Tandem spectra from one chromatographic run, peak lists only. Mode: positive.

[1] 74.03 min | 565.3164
302.128 36
392.268 239
404.266 33
430.248 145
448.258 131
506.302 41
519.310 53
521.326 999
565.315 987

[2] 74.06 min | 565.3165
302.127 38
392.268 242
430.248 128
448.258 137
506.303 49
519.309 59
521.326 999
565.315 969

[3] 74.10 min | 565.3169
290.127 29
302.128 34
392.268 242
404.266 32
430.248 120
448.258 134
506.302 48
519.312 47
521.326 957
565.315 999

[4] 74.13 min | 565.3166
302.126 33
392.268 231
404.269 32
430.247 114
448.259 121
506.301 49
519.311 56
521.325 979
565.315 999

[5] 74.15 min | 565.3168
302.127 37
392.268 256
404.270 30
430.248 121
448.258 132
506.305 46
519.311 52
521.326 980
565.315 999

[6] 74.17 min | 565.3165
302.128 31
392.268 244
430.248 106
448.258 119
504.299 37
506.301 38
519.307 54
521.325 999
565.315 986

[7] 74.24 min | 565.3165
302.128 35
326.127 34
392.268 247
404.270 33
430.248 130
448.257 122
506.303 40
519.311 49
521.326 964
565.315 999

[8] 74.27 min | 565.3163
302.127 53
392.268 280
430.249 126
448.258 136
506.302 62
519.308 64
521.326 999
565.315 974

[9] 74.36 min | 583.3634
93.107 18
130.065 27
248.885 16
394.284 241
436.294 111
446.048 21
466.304 417
507.310 64
521.311 84
522.185 17
522.334 269
523.345 37
535.340 81
545.896 18
583.362 999

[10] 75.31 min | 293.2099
57.071 200
111.044 74
111.080 31
139.038 37
153.054 129
163.038 36
181.049 470
191.106 102
195.101 45
209.116 659
219.101 95
219.174 34
237.111 999
265.178 49
293.210 900

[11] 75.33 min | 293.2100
57.071 203
111.044 74
153.054 145
163.038 51
181.049 451
191.106 95
195.101 58
209.116 631
219.101 100
219.174 35
237.111 999
265.178 49
293.210 838

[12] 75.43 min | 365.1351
83.049 67
163.111 189
176.796 52
243.098 52
247.857 41
248.200 135
365.134 999

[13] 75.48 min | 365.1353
75.022 57
192.138 126
222.049 63
248.200 450
365.134 999

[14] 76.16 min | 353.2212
57.071 25
104.047 13
181.048 18
190.939 13
191.106 15
209.116 229
237.111 291
270.134 17
297.231 39
325.229 22
353.221 999

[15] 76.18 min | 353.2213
57.020 13
57.937 16
181.909 18
209.116 308
237.111 309
297.228 23
353.221 999

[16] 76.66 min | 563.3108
59.050 44
69.070 39
148.039 30
149.023 115
166.049 31
230.117 358
248.128 40
364.115 41
382.127 999
463.222 150
464.205 30
481.232 38
563.307 79

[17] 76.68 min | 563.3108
59.050 49
69.071 33
149.023 104
230.117 318
248.127 41
364.115 39
382.127 999
463.221 128
563.307 61

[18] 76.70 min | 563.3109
59.050 98
149.022 105
230.117 326
248.127 40
364.119 42
382.127 999
463.222 103
481.232 32

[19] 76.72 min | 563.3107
59.050 206
89.060 45
89.999 34
126.168 33
142.838 40
149.023 103
214.897 35
230.117 360
237.093 36
364.118 56
382.127 999
463.222 119
563.311 113

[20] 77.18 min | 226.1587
69.941 46
69.965 36
138.091 67
185.128 55
208.132 128
226.160 999

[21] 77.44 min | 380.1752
99.035 31
235.123 53
244.989 36
253.132 999
281.127 229
380.175 356

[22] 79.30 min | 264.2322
97.553 42
162.766 43
218.650 49
222.221 163
264.231 999

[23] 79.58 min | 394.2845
266.063 47
279.859 49
280.332 54
334.226 102
362.220 111
380.230 150
394.284 999

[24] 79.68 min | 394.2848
65.006 44
91.884 85
92.920 51
334.226 186
353.349 51
362.178 71
362.219 345
380.232 402
394.284 999

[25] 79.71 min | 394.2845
60.986 48
77.939 49
97.093 52
334.227 218
362.221 344
380.232 420
394.284 999

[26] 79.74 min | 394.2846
57.978 27
60.916 38
91.877 81
238.097 49
334.229 49
362.221 164
379.261 46
380.230 155
392.732 39
394.284 999

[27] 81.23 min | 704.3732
63.947 32
87.044 850
130.086 66
216.122 999
289.320 47
375.117 57
431.181 50
487.242 87
515.271 111
557.893 51

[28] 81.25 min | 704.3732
87.044 999
130.086 64
174.112 35
216.122 865
367.208 56
375.117 124
431.179 75
487.241 102
515.270 152
644.356 39

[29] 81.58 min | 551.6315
63.890 57
91.884 123
108.955 64
160.882 64
510.282 553
551.629 999

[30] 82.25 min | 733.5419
348.985 64
382.176 61
472.406 104
472.489 203
472.568 182
472.684 95
664.835 68
733.542 999

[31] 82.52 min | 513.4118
62.084 47
93.104 53
126.118 56
127.157 56
135.956 60
472.251 77
472.340 190
472.422 181
472.485 121
472.545 143
513.410 999

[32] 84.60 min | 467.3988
218.190 80
246.185 186
248.200 999
467.398 838

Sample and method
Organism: Streptomyces coelicolor
Mass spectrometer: Diones UltiMate 3000
Preparation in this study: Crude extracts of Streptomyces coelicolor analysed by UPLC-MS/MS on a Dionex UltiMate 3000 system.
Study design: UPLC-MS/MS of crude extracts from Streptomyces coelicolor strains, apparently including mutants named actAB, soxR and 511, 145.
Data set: Streptomyces data August 2019
Tags: Streptomyces
